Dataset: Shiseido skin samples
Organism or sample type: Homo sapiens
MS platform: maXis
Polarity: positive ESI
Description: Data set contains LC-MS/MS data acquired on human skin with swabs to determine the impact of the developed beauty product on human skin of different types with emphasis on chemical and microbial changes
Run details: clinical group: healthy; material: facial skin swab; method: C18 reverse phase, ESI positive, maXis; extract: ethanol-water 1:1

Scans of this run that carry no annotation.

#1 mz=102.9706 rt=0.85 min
W (0-10%):
97.096
M (10-30%):
84.982 88.008
S (30-70%):
79.017 97.029 102.970
VS (70-100%):
84.961 88.023

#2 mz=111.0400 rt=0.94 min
M (10-30%):
97.026 100.034
S (30-70%):
79.017 99.016
VS (70-100%):
88.022

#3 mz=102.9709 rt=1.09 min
W (0-10%):
89.823
M (10-30%):
85.963
S (30-70%):
102.970
VS (70-100%):
84.960

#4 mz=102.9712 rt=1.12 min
W (0-10%):
88.025 92.021
S (30-70%):
102.970
VS (70-100%):
84.960

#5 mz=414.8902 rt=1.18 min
S (30-70%):
283.352 314.846 324.849 335.864 341.174 369.874 386.890 398.863 404.842
VS (70-100%):
332.873 350.871 351.877 370.884 414.888

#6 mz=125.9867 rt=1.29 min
M (10-30%):
97.010
S (30-70%):
88.992 89.966 106.970 106.993 108.986
VS (70-100%):
84.960 99.007 120.981

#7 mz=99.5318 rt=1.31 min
M (10-30%):
79.018 80.997 97.027
VS (70-100%):
88.024

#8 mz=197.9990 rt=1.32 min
W (0-10%):
125.934 170.965 175.181
M (10-30%):
134.939 135.964 166.950 169.043 175.977 176.983 193.997
S (30-70%):
156.971 174.978 192.984
VS (70-100%):
198.002

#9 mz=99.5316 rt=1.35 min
M (10-30%):
87.005
S (30-70%):
79.015 96.989 97.015 97.030
VS (70-100%):
88.021

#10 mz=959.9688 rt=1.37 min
W (0-10%):
159.005 429.338 451.492 633.710 713.943 750.707 779.703 790.471 819.977 825.972 950.009 957.973 958.023
VS (70-100%):
959.964

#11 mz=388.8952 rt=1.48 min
M (10-30%):
238.874 261.836 274.897 288.828 292.907 314.860 329.894 336.909 352.866 354.883 370.883
S (30-70%):
334.857 368.885
VS (70-100%):
388.891

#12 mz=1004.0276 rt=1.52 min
W (0-10%):
83.060 157.081 413.972 547.530 579.830 677.963 789.977 823.635 902.021 945.669 945.969 946.123
M (10-30%):
945.005
VS (70-100%):
943.992

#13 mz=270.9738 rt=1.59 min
M (10-30%):
89.063 177.055 198.931 233.890 235.121 248.948 253.126 253.963 254.141 260.925
S (30-70%):
216.940 230.930
VS (70-100%):
234.951 252.960

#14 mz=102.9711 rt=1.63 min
W (0-10%):
83.020 88.022 94.988
M (10-30%):
79.020 102.971
VS (70-100%):
84.960

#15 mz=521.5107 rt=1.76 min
M (10-30%):
193.085 248.997 321.907 385.475 394.348 448.166 454.809 455.276 478.165 510.007 516.768
S (30-70%):
334.819 498.492
VS (70-100%):
507.503

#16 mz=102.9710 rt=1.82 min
W (0-10%):
85.963
M (10-30%):
88.026 97.030
VS (70-100%):
84.960

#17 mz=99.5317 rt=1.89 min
W (0-10%):
96.008
M (10-30%):
79.017 87.995 89.023
S (30-70%):
97.027
VS (70-100%):
88.024

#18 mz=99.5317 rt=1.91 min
M (10-30%):
79.012
S (30-70%):
82.005 97.028
VS (70-100%):
88.022

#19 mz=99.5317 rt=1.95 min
W (0-10%):
89.037
M (10-30%):
97.006
S (30-70%):
79.016 87.009
VS (70-100%):
88.025 97.028

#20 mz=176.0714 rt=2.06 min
W (0-10%):
138.934 143.998 153.057
M (10-30%):
119.036 125.005 125.041 133.979 139.963 151.934 156.962 156.977 158.005 170.955
VS (70-100%):
176.071

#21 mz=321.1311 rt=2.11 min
W (0-10%):
186.903 222.928 232.886 232.933 234.892 277.120 305.882 308.903
M (10-30%):
214.924 223.934 277.093 295.102
VS (70-100%):
319.137 321.132

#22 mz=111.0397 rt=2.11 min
M (10-30%):
88.026 99.016 100.088
S (30-70%):
74.976 78.994 79.017 89.022 97.031 100.034
VS (70-100%):
87.003

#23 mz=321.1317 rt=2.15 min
W (0-10%):
232.933 241.939 250.944 253.915 261.129 270.957 277.114 278.877 290.907 293.280 297.910 319.058
VS (70-100%):
319.138 321.133

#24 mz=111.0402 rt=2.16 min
M (10-30%):
87.005 99.018 108.017
S (30-70%):
88.024 97.028 100.032
VS (70-100%):
79.017

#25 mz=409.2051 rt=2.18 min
W (0-10%):
192.988 299.037 318.882 329.833 329.901 347.166 350.872 359.877 382.862 390.345 402.837
M (10-30%):
388.892 406.903
VS (70-100%):
409.205

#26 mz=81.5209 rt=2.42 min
M (10-30%):
78.793
VS (70-100%):
79.017

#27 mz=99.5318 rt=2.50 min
S (30-70%):
80.999 90.529 99.534
VS (70-100%):
88.024

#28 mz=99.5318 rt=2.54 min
W (0-10%):
95.031 97.009
M (10-30%):
97.026
S (30-70%):
79.018
VS (70-100%):
88.024

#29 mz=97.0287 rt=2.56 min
M (10-30%):
88.020
VS (70-100%):
78.996 81.001

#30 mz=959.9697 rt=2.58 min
W (0-10%):
353.083 424.016 508.017 511.059 680.922 730.136 745.624 769.867 789.997 825.290 949.367 958.024
M (10-30%):
901.992
VS (70-100%):
959.971
